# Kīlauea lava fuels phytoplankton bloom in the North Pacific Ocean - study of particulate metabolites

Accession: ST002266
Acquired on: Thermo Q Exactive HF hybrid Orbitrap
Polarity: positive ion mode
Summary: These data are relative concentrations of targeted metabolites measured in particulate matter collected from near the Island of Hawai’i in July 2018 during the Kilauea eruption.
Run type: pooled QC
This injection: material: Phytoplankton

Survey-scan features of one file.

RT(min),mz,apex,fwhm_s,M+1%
3.63,220.028,3.5e4,5,-
3.63,415.254,2.0e5,4,21
3.63,437.236,1.3e5,4,-
3.63,198.185,3.2e4,19,-
3.64,214.254,9.2e4,5,-
3.64,213.922,7.0e4,5,-
3.65,195.088,1.2e5,412,-
3.66,340.072,3.6e4,93,-
3.66,329.040,3.2e4,42,-
3.67,116.002,3.7e5,8,-
3.67,247.167,3.7e4,13,-
3.68,241.105,4.2e4,4,-
3.68,199.997,4.0e4,5,-
3.68,315.096,3.1e4,33,-
3.69,206.045,8.5e4,5,-
3.69,111.522,4.8e4,17,-
3.71,124.041,2.8e5,37,-
3.72,446.260,1.5e5,4,19
3.74,239.089,2.9e5,4,13
3.74,234.134,2.2e5,4,-
3.74,262.165,1.5e5,4,-
3.75,173.081,1.7e5,4,-
3.76,279.170,7.4e4,4,-
3.77,130.533,3.9e4,22,-
3.77,260.186,3.5e4,3,-
3.79,198.001,4.0e4,132,-
3.79,227.201,3.3e4,52,-
3.80,104.532,3.2e4,19,-
3.82,460.239,7.3e4,4,-
3.83,102.128,2.0e5,2,-
3.84,111.522,4.9e4,9,-
3.85,90.508,3.2e4,10,-
3.86,214.253,4.7e4,9,-
3.87,101.980,4.2e4,6,-
3.88,94.546,1.3e5,12,-
3.89,151.092,1.2e5,4,-
3.89,236.113,1.2e5,4,-
3.89,119.086,5.2e4,35,-
3.90,183.078,1.4e5,4,-
3.90,159.065,8.2e4,5,-
3.90,157.170,4.5e4,6,-
3.90,329.150,4.0e4,2,-
3.90,118.123,3.5e4,30,-
3.90,231.123,3.1e4,3,-
3.91,172.133,5.0e5,9,9
3.91,98.985,7.8e4,7,-
3.91,159.962,3.2e4,13,-
3.92,217.191,1.1e5,9,-
3.92,148.073,4.8e4,4,-
3.93,233.186,4.3e5,4,11
3.93,210.110,2.6e5,4,-
3.93,124.112,2.5e5,4,-
3.93,125.096,1.7e5,5,-
3.93,107.086,1.1e5,6,-
3.93,135.081,7.5e4,6,-
3.93,277.069,5.0e4,4,-
3.93,173.117,4.8e4,10,-
3.93,267.102,3.4e4,3,-
3.93,300.144,3.4e4,3,-
3.94,142.123,5.0e5,4,8
3.94,116.002,3.6e5,24,-
3.94,109.102,2.5e5,10,11
3.94,146.060,8.9e4,4,-
3.94,152.017,5.1e4,5,-
3.94,152.107,4.7e4,4,-
3.95,292.027,5.2e4,3,-
3.96,271.917,3.5e4,22,-
3.97,227.148,1.8e5,5,-
3.97,94.546,1.4e5,5,-
3.98,213.185,4.1e4,16,-
3.98,207.985,3.8e4,57,-
3.99,130.159,6.3e4,10,-
3.99,162.055,6.0e4,4,-
3.99,111.522,5.1e4,14,-
4.01,207.159,3.9e4,4,-
4.02,119.086,4.2e4,4,-
4.03,418.247,5.2e4,2,-
4.04,123.049,2.2e5,25,-
4.04,277.098,3.2e4,13,-
4.05,212.118,1.3e5,5,-
4.05,214.252,4.1e4,10,-
4.06,120.024,6.7e5,39,-
4.06,94.546,1.4e5,9,-
4.06,160.031,9.5e4,284,-
4.07,127.967,4.8e4,255,-
4.07,329.150,3.4e4,3,-
4.07,235.907,3.2e4,58,-
4.08,99.014,5.2e4,3,-
4.09,102.092,1.3e5,4,-
4.09,119.086,4.1e4,17,-
4.09,403.255,4.0e4,2,-
4.09,317.091,3.9e4,134,-
4.09,156.138,3.5e4,3,-
4.09,140.951,3.2e4,33,-
4.10,174.149,5.7e4,4,-
4.11,213.925,8.5e4,5,59
4.11,173.078,6.8e4,238,-
4.11,110.522,3.4e5,49,-
4.12,260.128,4.9e4,3,-
4.14,111.985,1.7e5,386,-
4.14,459.280,1.4e5,3,24
4.14,182.067,9.2e4,3,-
4.14,214.901,3.3e4,12,-
4.15,481.263,9.4e4,4,-
4.15,504.338,6.1e4,4,-
4.16,123.049,2.4e5,7,-
4.16,102.092,1.2e5,5,-
4.16,279.170,1.1e5,4,-
4.16,190.058,3.3e4,46,-
4.16,199.997,3.1e4,5,-
4.17,213.927,6.0e4,3,-
4.20,90.507,5.1e4,11,-
4.21,101.528,3.4e4,11,-
4.22,490.286,1.7e5,3,-
4.22,373.245,7.5e4,3,-
4.22,288.919,3.3e4,55,-
4.22,227.201,3.3e4,5,-
4.23,111.541,2.9e5,49,-
4.23,99.014,6.2e4,11,-
4.23,111.522,5.9e4,11,-
4.23,302.914,3.7e4,158,-
4.24,144.890,1.3e5,3,-
4.24,250.051,3.2e4,19,-
4.24,135.965,3.2e4,10,-
4.24,349.224,2.1e5,4,21
4.24,125.071,3.4e4,97,-
4.24,105.070,3.3e4,95,-
4.25,252.080,2.8e5,2,-
4.25,405.135,2.5e5,3,-
4.25,382.149,1.7e5,3,-
4.25,467.106,8.0e4,3,-
4.25,231.567,7.1e4,3,-
4.25,377.146,5.2e4,2,-
4.25,218.212,3.1e4,9,-
4.25,183.034,3.1e4,26,-
4.26,102.092,1.1e5,7,-
4.26,130.123,3.6e4,6,-
4.26,194.059,3.4e4,55,-
4.28,153.055,7.7e4,6,-
4.28,185.117,3.9e4,39,-
4.28,210.106,3.9e4,2,-
4.28,95.546,3.5e4,8,-
4.29,99.014,7.2e4,2,-
4.30,112.018,2.6e5,277,-
4.31,145.979,4.9e5,4,-
4.31,504.266,8.0e4,4,-
4.31,158.998,6.5e4,4,-
4.31,144.532,5.1e4,9,-
4.31,145.434,4.9e4,9,-
4.31,110.055,3.6e4,122,-
4.32,147.978,2.0e5,4,-
4.32,189.980,1.8e5,11,-
4.32,131.962,3.7e4,2,-
4.32,148.953,3.1e4,4,-
4.33,130.008,6.1e5,329,-
4.33,147.074,1.5e5,3,-
4.33,102.092,1.3e5,3,-
4.33,146.886,1.2e5,3,-
4.33,214.253,1.0e5,3,-
4.33,191.978,8.5e4,5,-
4.33,102.088,7.3e4,4,-
4.33,159.006,5.1e4,270,-
4.33,160.996,4.2e4,4,-
4.33,167.126,3.9e4,4,-
4.33,311.124,3.5e4,2,-
4.33,315.095,3.4e4,25,-
4.34,137.988,2.8e5,403,-
4.34,166.991,3.8e4,4,-
4.35,247.167,3.1e4,4,-
4.35,112.038,3.1e4,15,-
4.37,125.038,2.7e5,19,-
4.37,119.086,3.7e4,3,-
4.37,249.938,3.5e4,181,-
4.37,93.070,3.2e4,20,-
4.40,213.925,7.8e4,2,43
4.40,101.980,6.5e4,3,-
4.40,166.899,3.2e4,11,-
4.41,168.961,8.4e4,745,-
4.41,102.092,1.1e5,6,-
4.42,111.522,5.1e4,10,-
4.43,152.036,1.6e5,244,-
4.43,99.014,5.2e4,9,-
4.44,303.164,2.1e5,3,-
4.44,94.546,1.6e5,16,-
4.44,589.356,1.4e5,3,-
4.44,176.992,7.5e4,181,-
4.44,276.123,7.0e4,2,-
4.44,549.364,6.1e4,2,-
4.44,612.432,6.1e4,3,-
4.44,209.077,4.9e4,7,-
4.45,174.995,1.8e5,376,-
4.45,462.273,1.1e5,3,-
4.45,311.150,4.9e4,2,-
4.47,102.092,1.1e5,5,-
4.48,322.186,5.4e4,3,-
4.48,294.155,4.5e4,3,-
4.49,111.521,6.1e4,4,-
4.50,548.365,4.4e4,2,-
4.50,503.307,9.2e4,3,-
4.50,525.289,6.2e4,3,-
